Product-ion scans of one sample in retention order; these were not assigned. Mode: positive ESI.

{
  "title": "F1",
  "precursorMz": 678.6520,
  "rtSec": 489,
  "masses": [678.6522,661.6573,661.6210,661.5609,661.5292,661.5049,661.4678,661.4377,660.6376,660.6133,643.5538,643.5073,602.5718,580.5526,580.5298,573.5202,573.4864,440.3983,407.2968,383.3271,381.2946,379.3004,355.3087,333.2734,291.2346,280.2607,133.0878,59.0634],
  "heights": [100,2,1,3,1,1,5,3,1,3,3,1,2,3,1,1,4,2,3,1,2,1,1,1,1,1,1,6]
}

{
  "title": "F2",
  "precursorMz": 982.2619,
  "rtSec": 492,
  "masses": [982.2557,595.1370,519.1385,503.1156,445.1194,429.0890,371.0991,355.0675,341.0179,297.0813,281.0518,266.9972,223.0626],
  "heights": [100,1,2,1,10,6,16,11,3,1,3,1,1]
}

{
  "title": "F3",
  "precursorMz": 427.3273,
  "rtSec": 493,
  "masses": [427.3291,418.3660,418.3265,397.7890,341.1445,264.2677,222.0238,185.1258,185.1144,162.9466,139.1097,118.9221,93.0666],
  "heights": [100,3,16,1,1,10,7,2,1,14,4,1,1]
}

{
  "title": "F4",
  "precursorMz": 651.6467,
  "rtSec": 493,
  "masses": [651.6522,633.6458,593.5993,59.0702,59.0634],
  "heights": [100,3,4,4,8]
}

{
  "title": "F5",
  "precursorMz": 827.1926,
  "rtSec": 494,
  "masses": [827.1857,816.6975,815.7007,797.6815,779.6210,779.5811,778.6031,655.6266,654.6166,184.0732],
  "heights": [54,97,100,4,19,4,21,11,15,45]
}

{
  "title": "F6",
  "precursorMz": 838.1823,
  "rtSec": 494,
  "masses": [838.1841,779.6133,778.6114,655.6196,654.6167],
  "heights": [15,100,62,47,44]
}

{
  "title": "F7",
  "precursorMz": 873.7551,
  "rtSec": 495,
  "masses": [873.7529,815.7001,184.0728],
  "heights": [20,100,14]
}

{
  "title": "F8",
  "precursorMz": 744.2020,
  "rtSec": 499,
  "masses": [744.2036,741.8385,727.5209,691.4833,686.4172,603.5301,506.0909,503.1029,489.0859,429.0884,415.0386,401.0040,355.0691,341.0181,326.9751,299.0599,281.0523,267.0014,221.0853,207.0313,184.0730,149.0436,147.0663],
  "heights": [100,1,1,1,1,6,1,9,1,9,4,1,4,7,1,1,14,1,4,1,6,1,2]
}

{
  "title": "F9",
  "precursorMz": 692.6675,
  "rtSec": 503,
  "masses": [692.6605,675.5817,657.5726,634.6230,616.6038,414.2695,413.2658,302.1429,301.1400,59.0626],
  "heights": [100,2,2,3,3,44,33,12,14,5]
}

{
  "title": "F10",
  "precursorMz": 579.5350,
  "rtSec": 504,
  "masses": [579.5339,301.1413],
  "heights": [72,100]
}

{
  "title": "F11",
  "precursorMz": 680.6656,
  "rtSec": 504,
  "masses": [680.6666,663.4537,607.3907,604.6021,551.3276,495.2637,439.2042,59.0626],
  "heights": [100,63,18,4,13,11,2,12]
}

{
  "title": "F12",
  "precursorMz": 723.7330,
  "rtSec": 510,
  "masses": [723.7288,706.5281,706.4793,688.5998,688.5691,664.4537,663.4577,607.4112,607.3824,604.6199,604.5915,551.3459,551.3226,495.2870,495.2610,439.1917,370.3574,369.3508,355.2003,320.2347,102.1282,59.0622],
  "heights": [57,5,6,4,10,20,100,5,29,5,5,9,10,4,9,5,41,37,3,5,11,6]
}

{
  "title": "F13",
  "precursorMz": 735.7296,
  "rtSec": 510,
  "masses": [735.7372,733.3700,718.7357,718.6771,718.5247,648.6367,648.6103,630.6101,339.2812,262.2450,184.0708,88.1129,59.0632],
  "heights": [100,1,1,1,1,7,2,12,1,1,3,16,1]
}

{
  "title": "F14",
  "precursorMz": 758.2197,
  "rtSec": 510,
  "masses": [758.2224,755.7994,741.1935,503.1089,429.0898,415.0380,369.1213,355.0706,341.0187,326.9661,295.1030,281.0518,266.9989,221.0839,207.0328,184.0729,147.0658],
  "heights": [100,1,1,18,13,7,1,8,10,2,1,22,1,5,2,3,2]
}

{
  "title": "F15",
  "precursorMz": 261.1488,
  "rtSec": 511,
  "masses": [244.1159,201.0621,180.9789,160.0364,159.0327,158.9873,141.0049,140.0011,129.0731,99.9800,98.9776,71.9571],
  "heights": [22,27,25,30,18,12,39,17,21,42,100,4]
}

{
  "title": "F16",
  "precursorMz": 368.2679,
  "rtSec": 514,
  "masses": [368.2658,333.2749,323.3243,323.3058,199.9641,102.0911,90.1179,89.1153,88.1128],
  "heights": [52,7,4,4,6,4,7,34,100]
}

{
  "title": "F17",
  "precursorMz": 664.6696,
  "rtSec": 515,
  "masses": [664.6638,647.6654,647.5524,646.6404,629.5376,628.6267,608.3938,607.3881,552.3339,551.3289,496.2668,495.2683,440.2140,439.1973,280.2891,279.2866,278.2856,59.0626],
  "heights": [100,3,2,44,5,4,28,2,16,5,17,6,2,3,3,6,4,7]
}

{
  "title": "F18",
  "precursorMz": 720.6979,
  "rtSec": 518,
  "masses": [720.6990,718.3851,703.5853,703.5376,702.6328,685.6686,685.4415,661.5236,644.6395,644.5971,619.6529,619.6277,605.5295,579.5372,442.3342,441.2898,369.3593,369.3431,335.2258,313.1424,184.0794,88.1127,59.0624],
  "heights": [100,1,1,1,1,1,1,1,1,1,1,1,1,12,1,1,2,2,1,1,1,1,5]
}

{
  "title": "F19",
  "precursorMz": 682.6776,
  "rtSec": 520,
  "masses": [682.6832,665.4600,664.4721,647.5762,619.6086,609.3995,608.3836,553.3350,552.3271,497.2697,496.2694,370.3560,369.3520,59.0629],
  "heights": [100,85,3,5,5,23,7,11,4,6,7,3,3,4]
}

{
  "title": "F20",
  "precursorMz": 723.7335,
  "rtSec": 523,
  "masses": [723.7325,706.5052,688.5693,664.4580,663.4541,636.6373,636.6118,618.6140,607.3882,551.3262,495.2627,370.3534,369.3527,355.1888,88.1125,59.0624],
  "heights": [100,16,3,3,51,2,3,10,10,7,4,26,15,2,16,4]
}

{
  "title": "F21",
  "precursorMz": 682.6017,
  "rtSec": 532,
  "masses": [682.6040,665.4624,664.6796,664.6535,664.4607,647.6106,646.6335,609.4291,609.3944,608.4030,608.3762,577.5155,553.3381,552.3372,523.4760,497.2661,496.2698,437.3590,409.3326,385.3458,383.3501,383.3183,369.3526,367.3351,339.2824,318.2940,283.2394,282.2740],
  "heights": [100,51,5,14,3,4,2,2,10,3,2,18,7,4,15,4,4,6,21,23,2,12,4,9,2,3,2,2]
}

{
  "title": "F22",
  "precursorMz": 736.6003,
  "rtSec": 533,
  "masses": [719.6912,719.6292,719.5831,719.5350,719.4788,701.5870,701.5681,701.5428,683.5768,683.5461,635.6571,635.6310,632.6271,579.3475,575.4861,465.2879,431.2950,431.2779,265.2642,194.9980,192.9746,184.0618,179.0014,103.1390,102.1289,86.0719,74.0970,59.0639],
  "heights": [24,17,7,100,34,12,31,9,5,17,6,10,13,12,9,17,31,19,6,5,5,4,37,5,18,27,12,9]
}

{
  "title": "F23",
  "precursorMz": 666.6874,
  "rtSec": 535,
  "masses": [666.6799,649.6847,649.6466,649.6073,648.7155,648.6564,631.5925,631.5738,631.5466,610.4178,609.4179,608.6439,599.5681,554.3184,553.3245,497.2887,497.2689,369.3520,311.3018,311.2788,298.3155,280.3003,279.2861,265.2720,264.2728,102.1258,88.1129,59.0625],
  "heights": [100,1,3,1,1,17,2,2,1,3,1,2,1,2,1,1,2,7,1,2,1,2,2,1,2,1,1,5]
}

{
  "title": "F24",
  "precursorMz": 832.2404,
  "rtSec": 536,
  "masses": [832.2408,815.2170,577.1252,503.1076,489.0618,429.0901,415.0391,400.9840,355.0705,341.0182,295.1036,281.0519,267.0001,221.0842,207.0318,147.0652],
  "heights": [100,2,4,7,1,7,5,2,33,4,1,11,2,6,1,1]
}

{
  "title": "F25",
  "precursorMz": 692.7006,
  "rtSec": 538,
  "masses": [692.7037,674.6539,657.6382,657.5857,634.6530,414.2682,413.2643,393.3315,302.1430,301.1422,59.0625],
  "heights": [100,2,1,1,2,28,17,1,5,8,10]
}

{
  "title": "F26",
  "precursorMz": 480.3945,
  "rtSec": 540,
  "masses": [480.3928,463.3885,463.3655,462.2769,462.2567,462.2338,445.3740,385.3098,210.1175,167.9938,90.1223,89.1157,88.1132],
  "heights": [100,3,3,2,8,3,7,3,2,14,2,19,58]
}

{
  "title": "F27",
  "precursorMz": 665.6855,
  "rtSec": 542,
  "masses": [647.6535,629.6410,279.2866,278.2840,265.2723,264.2684],
  "heights": [100,11,10,13,5,7]
}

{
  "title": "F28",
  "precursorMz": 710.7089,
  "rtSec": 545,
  "masses": [693.5684,647.6701,622.6556,549.4901,521.4593,493.4268,467.4109,465.3954,439.3792,437.3608,411.3488,88.1120,59.0624],
  "heights": [4,4,4,11,50,100,15,36,41,8,39,12,9]
}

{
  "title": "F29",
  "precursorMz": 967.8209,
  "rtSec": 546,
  "masses": [967.8141,932.7850,907.6004,880.7198,689.6651,689.5894,689.5623,688.6649,688.6423,685.5529,301.1414,184.0728],
  "heights": [100,1,1,1,3,2,5,1,1,1,1,10]
}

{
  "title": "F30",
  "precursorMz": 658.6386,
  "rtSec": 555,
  "masses": [658.6452,640.6285,360.3521],
  "heights": [27,100,15]
}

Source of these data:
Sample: run type: pooled QC; method: reversed-phase LC-MS QTOF positive mode
Data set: Metabolomics Workbench ST000744 - GNPS - Metabolomics of intensive weight management clinic (IWMC) weight loss
